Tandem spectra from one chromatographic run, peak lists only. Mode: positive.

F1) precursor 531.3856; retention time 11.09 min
strong (>30%): 531.3861
medium (5-30%): 529.3707
weak (<5%): 123.0421

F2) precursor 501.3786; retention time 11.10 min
strong (>30%): 501.3765
medium (5-30%): 499.3450
weak (<5%): 179.1101 223.0889 255.1173

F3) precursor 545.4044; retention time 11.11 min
strong (>30%): 545.4022
medium (5-30%): 543.3925

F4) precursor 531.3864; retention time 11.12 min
strong (>30%): 531.3863
weak (<5%): 529.2640 529.3828

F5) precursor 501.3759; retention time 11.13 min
strong (>30%): 501.3755
medium (5-30%): 499.3630

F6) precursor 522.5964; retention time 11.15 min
strong (>30%): 522.5973
medium (5-30%): 335.1877

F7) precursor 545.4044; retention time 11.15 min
strong (>30%): 545.4025
medium (5-30%): 543.3938

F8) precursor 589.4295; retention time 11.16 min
strong (>30%): 589.4277
medium (5-30%): 587.4124 587.4981

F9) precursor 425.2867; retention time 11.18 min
strong (>30%): 425.2876
medium (5-30%): 123.0405 179.0697 181.0795 223.0966 423.2075
weak (<5%): 237.1110 295.1583

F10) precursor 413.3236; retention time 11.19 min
strong (>30%): 413.3238
medium (5-30%): 267.1219 411.3121
weak (<5%): 223.0911

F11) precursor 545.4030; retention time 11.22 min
strong (>30%): 545.4018
medium (5-30%): 543.3801
weak (<5%): 137.0592 197.0801

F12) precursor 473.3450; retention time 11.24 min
strong (>30%): 473.3485
medium (5-30%): 471.3315 471.3674

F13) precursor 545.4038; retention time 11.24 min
strong (>30%): 545.4021
weak (<5%): 543.3876

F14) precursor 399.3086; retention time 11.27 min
strong (>30%): 399.3089
medium (5-30%): 121.0654 123.0422
weak (<5%): 397.2965

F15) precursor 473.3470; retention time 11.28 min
strong (>30%): 473.3452
medium (5-30%): 471.3335 471.3649

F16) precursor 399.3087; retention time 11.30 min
strong (>30%): 399.3077
medium (5-30%): 165.0919
weak (<5%): 123.0420 271.1545

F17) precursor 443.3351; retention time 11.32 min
strong (>30%): 443.3345
weak (<5%): 123.0395 441.2329

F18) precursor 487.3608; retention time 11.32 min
strong (>30%): 487.3607
medium (5-30%): 485.3491

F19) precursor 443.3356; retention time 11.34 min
strong (>30%): 443.3346
weak (<5%): 123.0402 441.3596

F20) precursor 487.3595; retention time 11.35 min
strong (>30%): 487.3618
weak (<5%): 485.3804

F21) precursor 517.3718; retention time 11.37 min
strong (>30%): 517.3719
medium (5-30%): 515.3564 515.3906

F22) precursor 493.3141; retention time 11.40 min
strong (>30%): 493.3138
medium (5-30%): 490.3451 491.3258
weak (<5%): 123.0429 251.1239

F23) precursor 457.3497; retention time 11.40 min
strong (>30%): 457.3481
medium (5-30%): 455.3231
weak (<5%): 311.1395

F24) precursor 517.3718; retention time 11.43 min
strong (>30%): 517.3705
medium (5-30%): 123.0427 193.0848 221.1177 515.3856

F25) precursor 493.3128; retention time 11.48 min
strong (>30%): 493.3143
medium (5-30%): 491.3459
weak (<5%): 99.0824 490.3356 491.3147

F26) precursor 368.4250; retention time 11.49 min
strong (>30%): 368.4242
medium (5-30%): 133.0885
weak (<5%): 121.0675

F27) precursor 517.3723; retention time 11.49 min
strong (>30%): 517.3714
medium (5-30%): 515.3820

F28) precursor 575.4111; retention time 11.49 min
strong (>30%): 575.4131
medium (5-30%): 573.4625
weak (<5%): 133.0852 255.1188 573.3058 573.4259

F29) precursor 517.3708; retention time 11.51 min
strong (>30%): 517.3732
medium (5-30%): 123.0412 137.0599 515.3637 515.3912

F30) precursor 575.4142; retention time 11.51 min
strong (>30%): 575.4109
weak (<5%): 573.3975

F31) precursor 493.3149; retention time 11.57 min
strong (>30%): 493.3144
medium (5-30%): 491.2968
weak (<5%): 491.3446

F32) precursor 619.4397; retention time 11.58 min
strong (>30%): 619.4378
medium (5-30%): 331.9545 351.9586 413.9723 455.9962 475.9920 477.9944 540.0093 558.0186

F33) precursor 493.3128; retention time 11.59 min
strong (>30%): 493.3136
medium (5-30%): 491.3407
weak (<5%): 193.0814

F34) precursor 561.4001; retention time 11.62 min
strong (>30%): 561.3946
medium (5-30%): 559.3338 559.4044

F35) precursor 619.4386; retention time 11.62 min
strong (>30%): 619.4383
medium (5-30%): 331.9531 475.9976 477.9950 540.0004 558.0147 617.4206

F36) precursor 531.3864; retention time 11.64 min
strong (>30%): 531.3883
weak (<5%): 265.1061 529.3608 529.4211

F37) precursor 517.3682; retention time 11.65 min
strong (>30%): 517.3705
medium (5-30%): 515.3138 515.3839
weak (<5%): 123.0435

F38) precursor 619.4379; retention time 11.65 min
strong (>30%): 540.0022 619.4355
medium (5-30%): 411.9888 477.9884 558.0118 617.4239

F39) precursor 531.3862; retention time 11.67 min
strong (>30%): 531.3876
medium (5-30%): 529.3743
weak (<5%): 529.4648

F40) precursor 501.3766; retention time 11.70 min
strong (>30%): 501.3762
weak (<5%): 177.0928

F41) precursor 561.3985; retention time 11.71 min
strong (>30%): 561.3961
medium (5-30%): 485.3759 559.4141

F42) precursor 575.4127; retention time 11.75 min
strong (>30%): 575.4133
medium (5-30%): 573.3131 573.3856
weak (<5%): 316.2364

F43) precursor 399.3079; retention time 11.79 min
strong (>30%): 399.3085
medium (5-30%): 121.0655
weak (<5%): 237.1069

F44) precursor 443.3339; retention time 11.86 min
strong (>30%): 443.3342
weak (<5%): 123.0435 441.3180

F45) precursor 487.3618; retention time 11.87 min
strong (>30%): 487.3611
weak (<5%): 177.0881 237.1140

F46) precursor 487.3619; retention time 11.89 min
strong (>30%): 487.3606
weak (<5%): 181.0838 485.3450

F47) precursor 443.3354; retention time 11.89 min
strong (>30%): 443.3336
weak (<5%): 253.1254 441.3178

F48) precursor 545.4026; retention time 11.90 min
strong (>30%): 545.4041
medium (5-30%): 543.3879
weak (<5%): 265.0983

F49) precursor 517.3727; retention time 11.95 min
strong (>30%): 517.3707
medium (5-30%): 515.3540 515.4383

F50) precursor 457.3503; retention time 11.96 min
strong (>30%): 457.3522
medium (5-30%): 123.0418 197.0779 255.1175 455.3296

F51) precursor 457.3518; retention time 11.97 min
strong (>30%): 457.3505
medium (5-30%): 123.0433 209.0780 455.3352
weak (<5%): 239.0931 253.1015

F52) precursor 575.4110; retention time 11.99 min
strong (>30%): 575.4129
medium (5-30%): 573.3709

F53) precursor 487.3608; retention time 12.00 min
strong (>30%): 487.3610

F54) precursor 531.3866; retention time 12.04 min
strong (>30%): 531.3854
weak (<5%): 123.0429 209.0761 211.0956 255.1188 529.4063 529.4532

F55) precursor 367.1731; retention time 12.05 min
strong (>30%): 123.0821 138.0613 179.0676 181.0844 183.0620 193.0797 237.1103 365.1621 365.1931

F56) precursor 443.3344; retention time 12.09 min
strong (>30%): 443.3337
medium (5-30%): 123.0395
weak (<5%): 122.0692 181.0835 197.0772 255.1194 369.1915 441.2145

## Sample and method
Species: Homo sapiens
MS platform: maXis
Material: standard mix
Run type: standard
Project: Urine Storage Study 5.16.22
